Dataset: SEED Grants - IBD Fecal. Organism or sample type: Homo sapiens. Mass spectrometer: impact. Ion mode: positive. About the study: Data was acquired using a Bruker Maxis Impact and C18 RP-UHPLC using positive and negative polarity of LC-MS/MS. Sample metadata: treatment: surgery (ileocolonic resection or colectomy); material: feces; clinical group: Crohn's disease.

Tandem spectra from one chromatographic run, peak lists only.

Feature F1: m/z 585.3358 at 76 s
157.1088,"7" | 169.1288,"5" | 211.1526,"8" | 215.1389,"13" | 227.1021,"5" | 228.1794,"5" | 239.1513,"7" | 256.1755,"5" | 299.2170,"20" | 312.1550,"4" | 330.1671,"5" | 354.1756,"20" | 371.2033,"83" | 372.2054,"15" | 374.1524,"5" | 486.2642,"12" | 558.0216,"16" | 568.3234,"11" | 585.3342,"100"

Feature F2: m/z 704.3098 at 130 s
86.0980,"17" | 201.1229,"7" | 211.0703,"6" | 231.0972,"100" | 232.0993,"15" | 286.1360,"14" | 298.1007,"8" | 326.0927,"10" | 332.1435,"16" | 343.1261,"8" | 355.1624,"19" | 373.1797,"8" | 383.1583,"14" | 411.1846,"8" | 428.2222,"7" | 456.2092,"25" | 457.2177,"10" | 474.2189,"18" | 475.2246,"7" | 644.0092,"15" | 668.2850,"9" | 704.3027,"8"

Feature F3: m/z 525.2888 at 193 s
110.0714,"1" | 120.0800,"1" | 187.1073,"1" | 209.1046,"1" | 322.1894,"1" | 525.2886,"100"

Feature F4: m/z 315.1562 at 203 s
139.0511,"9" | 145.0179,"15" | 152.0602,"8" | 161.0631,"14" | 163.0272,"25" | 174.0711,"9" | 181.0381,"17" | 183.0776,"12" | 189.0443,"15" | 196.0872,"13" | 205.0919,"11" | 207.0542,"40" | 208.0588,"6" | 227.1033,"12" | 233.0689,"30" | 240.1109,"8" | 251.0786,"47" | 259.0819,"6" | 271.1293,"12" | 277.0946,"33" | 293.1446,"40" | 315.1554,"100"

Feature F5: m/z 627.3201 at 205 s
171.1109,"2" | 245.1149,"3" | 270.1780,"1" | 383.7079,"1" | 477.9982,"1" | 479.9881,"2" | 541.0063,"1" | 542.0089,"3" | 560.0192,"2" | 569.3162,"6" | 570.3137,"2" | 623.0229,"1" | 624.0311,"22" | 625.0428,"4" | 627.3209,"100"

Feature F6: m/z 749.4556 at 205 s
622.0186,"2" | 749.4543,"100"

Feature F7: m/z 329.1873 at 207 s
89.0595,"100" | 133.0834,"86" | 144.0768,"33" | 150.0902,"40" | 177.1084,"50" | 285.1532,"35" | 327.6808,"54"

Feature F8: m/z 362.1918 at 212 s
86.0610,"15" | 89.0585,"11" | 120.0817,"9" | 140.0159,"100" | 141.0247,"46" | 150.0925,"16" | 157.0960,"24" | 177.1114,"11" | 185.1288,"10" | 189.0419,"8" | 202.1230,"11" | 207.0509,"14" | 209.1270,"10" | 218.0956,"11" | 235.1409,"8" | 251.0809,"10" | 284.2013,"8" | 337.6649,"9" | 359.1814,"10" | 359.6849,"17" | 360.1857,"9" | 362.1918,"74"

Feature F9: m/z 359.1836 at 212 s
174.0714,"18" | 196.0876,"17" | 207.0561,"27" | 218.1006,"16" | 233.0685,"38" | 251.0813,"35" | 277.0961,"34" | 337.1709,"14" | 359.1838,"100"

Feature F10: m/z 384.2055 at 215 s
89.0604,"10" | 196.0869,"8" | 207.0571,"7" | 240.1107,"8" | 251.0820,"12" | 262.1270,"8" | 381.1972,"9" | 381.6988,"20" | 382.2026,"11" | 384.2054,"100"

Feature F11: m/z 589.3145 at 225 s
138.0934,"5" | 242.1504,"9" | 255.1608,"14" | 268.1672,"12" | 279.6899,"7" | 297.6809,"6" | 310.6964,"16" | 311.1992,"7" | 322.2147,"13" | 323.7054,"6" | 324.2034,"5" | 336.7076,"5" | 364.7443,"11" | 379.2325,"6" | 393.2068,"6" | 481.2654,"4" | 558.0226,"7" | 564.2965,"4" | 586.3028,"31" | 586.8071,"21" | 587.3046,"10" | 589.3126,"100"

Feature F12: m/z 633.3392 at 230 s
133.0853,"2" | 243.1220,"2" | 261.1270,"2" | 349.1817,"4" | 393.2064,"3" | 437.2311,"3" | 481.2635,"2" | 630.3288,"26" | 630.8277,"16" | 631.3344,"10" | 631.8381,"3" | 633.3395,"100"

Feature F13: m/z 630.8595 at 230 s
89.0610,"74" | 133.0860,"100" | 287.1449,"60" | 333.0728,"61" | 349.1852,"60" | 393.2101,"60" | 437.2448,"49"

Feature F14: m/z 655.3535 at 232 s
89.0606,"3" | 133.0857,"3" | 217.1001,"2" | 305.1499,"3" | 349.1829,"3" | 437.2270,"3" | 481.2559,"2" | 652.3416,"24" | 652.8417,"15" | 653.3491,"10" | 653.8430,"5" | 655.3507,"100"

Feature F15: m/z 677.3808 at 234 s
133.0859,"17" | 437.2379,"13" | 481.2568,"10" | 525.2803,"8" | 652.8407,"9" | 674.3534,"100" | 674.8582,"58" | 675.3632,"25"

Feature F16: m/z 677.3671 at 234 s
89.0602,"3" | 133.0879,"5" | 349.1847,"5" | 437.2306,"4" | 481.2696,"2" | 525.3023,"2" | 674.3543,"26" | 674.8579,"16" | 675.3547,"7" | 675.8646,"4" | 677.3652,"100"

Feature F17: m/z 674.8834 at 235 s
89.0602,"53" | 133.0854,"100" | 177.1140,"34" | 199.0973,"27" | 481.2647,"24"

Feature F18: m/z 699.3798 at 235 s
89.0601,"4" | 133.0864,"4" | 305.1586,"3" | 349.1803,"3" | 437.2377,"5" | 481.2659,"3" | 524.9679,"3" | 525.2897,"3" | 696.3689,"34" | 696.8724,"29" | 697.3695,"15" | 697.8773,"3" | 699.3782,"100"

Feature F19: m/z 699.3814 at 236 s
89.0614,"4" | 133.0856,"4" | 177.1108,"4" | 305.1570,"3" | 310.6925,"4" | 331.1735,"2" | 393.2103,"5" | 437.2342,"2" | 481.2635,"3" | 525.2897,"4" | 688.4345,"2" | 696.3749,"21" | 696.8729,"16" | 697.3744,"12" | 699.3758,"100"

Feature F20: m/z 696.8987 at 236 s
133.0842,"94" | 177.1134,"75" | 305.1561,"67" | 349.1810,"85" | 393.2136,"84" | 437.2354,"86" | 525.2888,"100" | 694.4012,"75"

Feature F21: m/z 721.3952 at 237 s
89.0606,"8" | 133.0829,"5" | 349.1850,"5" | 384.2408,"3" | 429.9337,"3" | 437.2372,"3" | 472.2100,"3" | 481.2594,"3" | 622.0343,"3" | 718.3788,"22" | 718.8845,"22" | 719.3878,"11" | 719.8887,"6" | 721.3890,"100"

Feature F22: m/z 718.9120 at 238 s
133.0868,"100" | 261.1300,"86" | 437.2415,"65" | 472.2071,"72" | 481.2533,"80"

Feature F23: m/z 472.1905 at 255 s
164.0709,"11" | 166.0844,"4" | 180.0478,"6" | 287.0783,"6" | 329.0977,"8" | 345.1427,"9" | 347.1077,"100" | 348.1089,"20" | 349.1087,"4"

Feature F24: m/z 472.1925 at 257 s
108.0453,"6" | 164.0694,"6" | 180.0459,"5" | 329.0937,"6" | 343.1676,"5" | 345.1435,"15" | 347.1085,"100" | 348.1084,"24" | 349.1076,"7"

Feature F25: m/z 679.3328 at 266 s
124.0734,"9" | 166.0857,"12" | 192.1022,"100" | 193.1037,"18" | 204.1010,"19" | 264.0871,"21" | 301.1542,"46" | 317.1886,"14" | 327.1688,"14" | 343.1654,"34" | 357.1740,"11" | 367.1647,"17" | 389.1728,"24" | 411.1580,"12" | 429.1650,"16" | 430.1728,"12" | 492.2492,"28" | 493.2523,"11" | 536.2380,"13" | 554.2508,"18" | 555.2572,"12" | 591.3222,"11"

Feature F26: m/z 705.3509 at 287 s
290.1021,"11" | 291.1054,"4" | 343.1650,"100" | 344.1689,"26" | 415.1852,"4" | 416.1964,"4" | 437.1750,"3" | 453.1691,"11" | 454.1716,"11" | 455.1822,"10" | 456.1903,"3" | 466.2353,"14" | 467.2401,"16" | 468.2411,"4" | 578.2526,"27" | 579.2559,"12" | 580.2643,"3" | 591.3184,"74" | 592.3216,"27" | 593.3204,"4" | 644.0089,"3" | 703.3321,"11"

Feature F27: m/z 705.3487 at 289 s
290.1028,"25" | 291.1020,"8" | 292.1148,"16" | 343.1660,"100" | 344.1666,"27" | 345.1743,"6" | 381.1443,"7" | 415.1844,"11" | 453.1680,"25" | 454.1721,"22" | 455.1826,"37" | 456.1819,"7" | 458.2067,"8" | 466.2333,"15" | 467.2410,"13" | 578.2507,"79" | 579.2535,"29" | 591.3182,"80" | 592.3212,"29" | 593.3254,"5" | 644.0179,"10" | 703.3315,"44"

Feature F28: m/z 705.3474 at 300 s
144.0772,"6" | 290.1003,"14" | 291.1055,"6" | 343.1664,"100" | 344.1681,"26" | 415.1888,"5" | 466.2385,"11" | 467.2370,"14" | 468.2469,"4" | 578.2482,"4" | 591.3174,"60" | 592.3184,"20" | 644.0189,"4"

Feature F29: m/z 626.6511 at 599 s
190.9024,"8" | 245.9367,"3" | 312.9515,"3" | 331.9547,"4" | 353.9587,"2" | 394.9724,"5" | 415.9770,"3" | 416.9797,"4" | 455.9854,"3" | 456.9868,"4" | 477.9944,"5" | 478.9957,"9" | 479.9900,"3" | 540.0016,"3" | 541.0112,"18" | 542.0148,"7" | 559.0244,"6" | 560.0211,"3" | 622.0365,"5" | 623.0312,"100" | 624.0347,"75" | 625.0321,"11"

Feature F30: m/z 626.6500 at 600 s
190.9039,"5" | 331.9527,"2" | 332.9545,"2" | 351.9569,"3" | 393.9692,"4" | 394.9734,"2" | 395.9710,"2" | 413.9851,"2" | 414.9714,"2" | 456.9898,"4" | 476.9907,"2" | 477.9916,"6" | 478.9932,"5" | 540.0054,"3" | 541.0103,"15" | 542.0131,"5" | 559.0245,"6" | 622.0314,"4" | 623.0325,"100" | 623.9651,"2" | 624.0353,"60" | 625.0351,"6"

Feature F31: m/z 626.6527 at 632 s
190.8996,"8" | 289.9384,"4" | 331.9528,"3" | 391.9731,"2" | 394.9706,"4" | 413.9878,"3" | 414.9820,"4" | 415.9745,"4" | 416.9777,"3" | 456.9946,"4" | 476.9951,"3" | 477.9929,"4" | 478.9935,"5" | 540.0108,"3" | 541.0105,"13" | 542.0106,"5" | 559.0194,"7" | 560.0239,"3" | 622.0280,"5" | 623.0317,"100" | 624.0350,"77" | 625.0369,"8"

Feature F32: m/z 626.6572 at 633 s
190.9008,"4" | 269.9353,"2" | 289.9431,"2" | 309.9482,"2" | 351.9544,"2" | 394.9743,"2" | 415.9748,"3" | 416.9754,"2" | 455.9884,"2" | 456.9912,"3" | 476.9928,"5" | 477.9959,"3" | 478.9954,"5" | 479.9867,"2" | 540.0063,"3" | 541.0101,"14" | 542.0157,"6" | 559.0188,"4" | 622.0339,"3" | 623.0325,"100" | 624.0350,"66" | 625.0341,"7"
